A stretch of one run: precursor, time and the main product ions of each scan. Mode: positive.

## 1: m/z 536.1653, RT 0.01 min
503.1076 ... 229, 429.0891 ... 64, 415.0367 ... 307, 359.0282 ... 122,
299.0617 ... 1000, 281.0508 ... 148, 239.0949 ... 80, 223.0637 ... 54,
167.0555 ... 140, 149.0450 ... 79

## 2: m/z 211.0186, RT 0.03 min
211.0186 ... 1000, 173.0030 ... 590, 160.6105 ... 36, 126.9985 ... 52,
90.5014 ... 37, 89.4220 ... 34, 79.1453 ... 39, 71.3722 ... 320,
71.3395 ... 35, 54.2436 ... 35

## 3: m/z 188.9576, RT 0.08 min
165.9420 ... 153, 147.9311 ... 1000, 106.9049 ... 674

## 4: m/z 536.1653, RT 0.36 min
503.1097 ... 267, 415.0379 ... 276, 359.0294 ... 77, 299.0623 ... 1000,
281.0507 ... 133, 184.0730 ... 76, 167.0559 ... 70

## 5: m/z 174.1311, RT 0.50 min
174.1313 ... 1000, 156.9787 ... 58, 156.0742 ... 116, 150.9429 ... 76,
130.9793 ... 88, 112.0475 ... 76, 86.0611 ... 88, 79.8742 ... 54,
72.0813 ... 70

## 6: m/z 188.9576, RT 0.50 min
165.9421 ... 201, 160.1516 ... 47, 147.9309 ... 1000, 121.9730 ... 56,
106.9049 ... 698, 73.0770 ... 75, 73.0736 ... 44

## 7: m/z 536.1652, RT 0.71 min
503.1070 ... 239, 415.0372 ... 382, 384.2700 ... 54, 359.0275 ... 63,
299.0612 ... 1000, 281.0519 ... 113, 184.0731 ... 193, 167.0554 ... 111,
149.0458 ... 52

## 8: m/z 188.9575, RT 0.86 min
188.9582 ... 41, 165.9416 ... 128, 147.9311 ... 1000, 106.9049 ... 635

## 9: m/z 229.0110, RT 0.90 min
229.0105 ... 1000, 212.1172 ... 74, 169.8437 ... 67, 146.9813 ... 62,
73.8889 ... 50, 60.0147 ... 61

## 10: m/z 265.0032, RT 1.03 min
265.0034 ... 1000, 256.0031 ... 813, 241.9873 ... 111

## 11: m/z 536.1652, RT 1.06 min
503.1081 ... 237, 415.0375 ... 330, 359.0299 ... 78, 345.1555 ... 65,
299.0618 ... 1000, 281.0525 ... 124, 184.7762 ... 61, 167.0561 ... 125,
149.0460 ... 67, 130.0897 ... 57, 93.8635 ... 51, 85.9375 ... 49

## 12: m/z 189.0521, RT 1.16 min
189.0527 ... 140, 165.9429 ... 111, 147.9310 ... 1000, 147.0511 ... 46,
144.1021 ... 328, 106.9048 ... 501, 105.0039 ... 167, 86.9935 ... 46

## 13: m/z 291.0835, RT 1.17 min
291.0841 ... 1000, 203.6431 ... 63, 135.6748 ... 55, 125.9387 ... 61,
98.1426 ... 51, 83.5663 ... 53, 77.6679 ... 61, 71.3809 ... 397,
71.3766 ... 159, 68.5436 ... 58, 64.1888 ... 51, 50.8490 ... 47

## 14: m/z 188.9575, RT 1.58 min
165.9422 ... 153, 147.9310 ... 1000, 106.9049 ... 549

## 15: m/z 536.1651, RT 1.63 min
503.1056 ... 326, 415.0375 ... 263, 299.0623 ... 1000, 281.0516 ... 106,
167.0555 ... 87, 149.0451 ... 100, 57.0464 ... 49

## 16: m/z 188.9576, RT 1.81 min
165.9417 ... 148, 147.9312 ... 1000, 106.9050 ... 637

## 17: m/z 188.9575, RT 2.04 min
165.9418 ... 79, 147.9311 ... 1000, 106.9048 ... 623, 71.0853 ... 342

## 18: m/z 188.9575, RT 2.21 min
165.9424 ... 81, 147.9312 ... 1000, 106.9048 ... 622

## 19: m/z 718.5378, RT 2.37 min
603.5320 ... 1000, 589.8157 ... 84, 392.3488 ... 87, 265.2548 ... 76,
184.0738 ... 127, 103.0593 ... 59, 66.0775 ... 56

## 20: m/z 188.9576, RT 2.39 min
165.9411 ... 82, 147.9311 ... 1000, 106.9049 ... 540

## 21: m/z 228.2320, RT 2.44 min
228.2321 ... 1000, 211.1705 ... 62, 211.0195 ... 264, 121.9218 ... 66,
85.8844 ... 61, 77.0914 ... 52, 62.0261 ... 54

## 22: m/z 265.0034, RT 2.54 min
265.0036 ... 1000, 256.0031 ... 658, 241.9877 ... 110, 237.9926 ... 37

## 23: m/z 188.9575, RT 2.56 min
165.9418 ... 148, 147.9310 ... 1000, 106.9049 ... 603, 72.9114 ... 65

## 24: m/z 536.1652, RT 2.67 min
503.1080 ... 144, 479.1248 ... 65, 415.0372 ... 318, 359.0292 ... 99,
299.0624 ... 1000, 281.0504 ... 107, 190.7810 ... 60, 184.0730 ... 121,
158.1875 ... 61, 67.0988 ... 52

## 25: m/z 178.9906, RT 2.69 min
160.2926 ... 57, 89.0602 ... 143, 73.4089 ... 133, 73.0293 ... 1000,
61.3622 ... 53, 57.1380 ... 52

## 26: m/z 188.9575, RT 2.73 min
165.9422 ... 175, 147.9310 ... 1000, 106.9050 ... 583

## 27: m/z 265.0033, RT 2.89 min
265.0031 ... 1000, 256.0035 ... 862, 248.6461 ... 62, 238.7475 ... 55,
208.3517 ... 64, 177.7178 ... 62, 163.4774 ... 56, 150.6832 ... 60,
85.3822 ... 51, 73.4257 ... 109, 69.5963 ... 52, 58.3753 ... 45,
55.7781 ... 50, 52.7347 ... 50

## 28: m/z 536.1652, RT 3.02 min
503.1074 ... 129, 415.0370 ... 275, 304.9330 ... 69, 299.0618 ... 1000,
281.0508 ... 240, 239.0952 ... 63, 184.0736 ... 103, 167.0568 ... 80,
156.8890 ... 54, 136.9768 ... 58, 59.0355 ... 58

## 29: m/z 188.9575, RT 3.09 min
165.9414 ... 142, 147.9311 ... 1000, 106.9049 ... 660

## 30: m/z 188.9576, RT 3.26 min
188.9578 ... 42, 165.9417 ... 125, 147.9311 ... 1000, 106.9050 ... 547

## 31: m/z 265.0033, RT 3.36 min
265.0036 ... 1000, 256.0030 ... 852, 214.7770 ... 56, 172.8899 ... 53,
172.0023 ... 64, 162.8760 ... 71, 146.8694 ... 59, 110.1004 ... 56,
90.8765 ... 49, 73.0968 ... 103, 51.9590 ... 50

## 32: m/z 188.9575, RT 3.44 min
188.9589 ... 40, 165.9424 ... 141, 147.9309 ... 1000, 106.9049 ... 785,
72.9080 ... 50

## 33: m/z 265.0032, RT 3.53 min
265.0038 ... 1000, 256.0034 ... 857, 241.9878 ... 106, 191.7925 ... 62,
188.9927 ... 57, 125.9208 ... 53, 75.9354 ... 51

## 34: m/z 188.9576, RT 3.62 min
188.9580 ... 46, 165.9417 ... 153, 147.9311 ... 1000, 106.9049 ... 682

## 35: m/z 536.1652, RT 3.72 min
503.1062 ... 305, 488.9243 ... 76, 467.1117 ... 92, 415.0377 ... 299,
299.0937 ... 77, 299.0615 ... 1000, 281.0525 ... 100, 277.9696 ... 81,
239.0950 ... 81, 167.0567 ... 80, 71.9279 ... 120, 71.9239 ... 257

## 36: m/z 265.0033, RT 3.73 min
265.0031 ... 1000, 256.0035 ... 771, 241.9876 ... 102, 145.0860 ... 52

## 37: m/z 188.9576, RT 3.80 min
165.9420 ... 68, 147.9311 ... 1000, 106.9049 ... 550

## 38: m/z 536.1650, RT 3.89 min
503.1070 ... 286, 460.9238 ... 81, 415.0363 ... 345, 299.0612 ... 1000,
281.0509 ... 114, 184.0742 ... 136, 134.0555 ... 69, 71.0501 ... 307,
71.0427 ... 81, 65.0250 ... 52

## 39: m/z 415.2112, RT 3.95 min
314.1277 ... 41, 119.0858 ... 1000

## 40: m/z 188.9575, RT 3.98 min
188.9584 ... 68, 165.9413 ... 109, 147.9311 ... 1000, 106.9049 ... 659

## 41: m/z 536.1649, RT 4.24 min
503.1081 ... 331, 433.9481 ... 61, 415.0358 ... 118, 382.0309 ... 66,
359.0274 ... 78, 299.0615 ... 1000, 281.0519 ... 101, 243.0361 ... 57,
184.0742 ... 59, 174.9476 ... 60, 87.9899 ... 58, 66.9430 ... 52

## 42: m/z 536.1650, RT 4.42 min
503.1072 ... 205, 415.0355 ... 202, 359.0292 ... 63, 299.0934 ... 70,
299.0615 ... 1000, 281.0528 ... 103, 239.0938 ... 53, 223.0635 ... 65,
184.0744 ... 63, 167.0556 ... 101, 106.9354 ... 43, 105.8814 ... 47,
71.9597 ... 272, 57.0161 ... 49

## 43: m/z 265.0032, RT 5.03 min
265.0035 ... 1000, 256.0030 ... 861, 241.9874 ... 105, 237.9936 ... 46,
223.9770 ... 42

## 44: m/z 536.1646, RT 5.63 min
415.0376 ... 355, 381.8984 ... 79, 381.3122 ... 65, 359.0271 ... 95,
299.0617 ... 1000, 281.0508 ... 125, 219.9792 ... 68, 184.0739 ... 103,
167.0556 ... 62, 149.0449 ... 79, 78.9124 ... 56, 55.8948 ... 58

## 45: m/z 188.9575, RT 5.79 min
165.9425 ... 198, 147.9312 ... 1000, 106.9049 ... 699

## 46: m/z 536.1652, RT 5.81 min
503.1075 ... 249, 415.0390 ... 339, 359.0287 ... 90, 352.1055 ... 69,
300.9972 ... 61, 299.0616 ... 1000, 281.0508 ... 110, 185.8392 ... 67,
184.0741 ... 74, 183.7761 ... 52, 72.1065 ... 238

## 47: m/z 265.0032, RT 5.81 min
265.0039 ... 1000, 256.0028 ... 740, 241.9876 ... 111, 186.0019 ... 50,
117.9381 ... 57

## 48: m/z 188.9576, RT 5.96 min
165.9417 ... 115, 147.9311 ... 1000, 106.9049 ... 573

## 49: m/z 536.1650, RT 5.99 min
529.6338 ... 89, 503.1064 ... 325, 415.0384 ... 277, 365.3624 ... 71,
311.3186 ... 79, 299.0612 ... 1000, 281.0513 ... 104, 167.1099 ... 63,
167.0557 ... 104

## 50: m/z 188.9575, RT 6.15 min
165.9420 ... 155, 147.9312 ... 1000, 106.9050 ... 618

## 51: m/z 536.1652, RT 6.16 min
503.1060 ... 342, 415.0365 ... 401, 386.7697 ... 76, 299.0614 ... 1000,
281.0511 ... 142, 239.0951 ... 101, 231.9915 ... 62, 184.0741 ... 63,
167.0554 ... 87, 100.9380 ... 52, 69.9934 ... 51

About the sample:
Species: Mus musculus
Instrument: Q Exactive
Study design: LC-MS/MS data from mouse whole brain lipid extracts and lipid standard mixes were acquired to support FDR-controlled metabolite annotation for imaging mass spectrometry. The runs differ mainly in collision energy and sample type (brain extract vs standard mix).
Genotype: wild type
Extract: chloroform lipid extract, 3x diluted
Material: whole brain
Data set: MetaboLights MTBLS378 - GNPS FDR-controlled metabolite annotation for high-resolution imaging mass spectrometry imaging MS (LC-MS assay)
Tags: GNPS Metabolomics MetaboLights
